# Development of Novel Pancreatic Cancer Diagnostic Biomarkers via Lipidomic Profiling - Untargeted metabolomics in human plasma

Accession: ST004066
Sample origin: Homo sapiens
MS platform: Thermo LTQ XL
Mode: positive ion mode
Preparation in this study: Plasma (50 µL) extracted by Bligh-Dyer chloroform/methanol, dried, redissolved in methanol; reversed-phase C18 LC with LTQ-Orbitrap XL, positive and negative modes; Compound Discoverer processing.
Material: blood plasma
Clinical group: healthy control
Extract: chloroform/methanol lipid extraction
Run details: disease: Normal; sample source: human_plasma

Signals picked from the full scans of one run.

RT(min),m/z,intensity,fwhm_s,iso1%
3.46,468.307,2.7e6,4,-
3.47,542.322,1.2e6,4,-
3.54,260.193,6.6e5,4,-
3.55,135.101,8.6e5,43,-
3.55,351.322,9.6e5,2,-
3.60,494.323,3.2e6,5,-
3.67,317.323,1.8e6,8,-
3.67,228.231,1.1e6,2,-
3.70,316.320,8.9e6,8,-
3.71,568.338,1.4e6,4,-
3.74,544.338,2.2e6,5,-
3.79,520.338,1.4e7,5,27
3.80,214.252,1.7e6,8,-
3.82,288.268,2.0e6,5,-
3.92,546.354,8.8e5,2,-
3.94,518.320,1.2e6,11,-
3.98,496.337,3.6e7,7,26
4.03,318.314,2.5e6,7,-
4.06,522.353,1.5e7,5,27
4.12,230.247,8.2e6,18,14
4.12,316.320,6.0e6,9,-
4.13,301.140,3.8e6,20,-
4.15,343.319,5.2e6,14,-
4.15,480.343,4.0e6,3,-
4.15,354.335,2.7e6,2,-
4.17,256.262,1.2e7,4,18
4.20,325.309,7.9e6,15,21
4.20,283.262,1.2e6,6,-
4.21,510.354,2.2e6,3,-
4.23,279.158,1.9e7,19,16
4.23,205.085,3.6e6,20,-
4.24,482.359,5.0e6,4,-
4.24,149.023,2.4e6,20,-
4.26,282.278,8.9e6,4,19
4.27,269.225,2.8e6,4,-
4.28,228.231,2.4e7,4,16
4.28,270.278,4.6e6,4,-
4.33,341.267,1.9e6,3,-
4.33,508.374,1.7e6,3,-
4.33,199.168,1.1e6,9,-
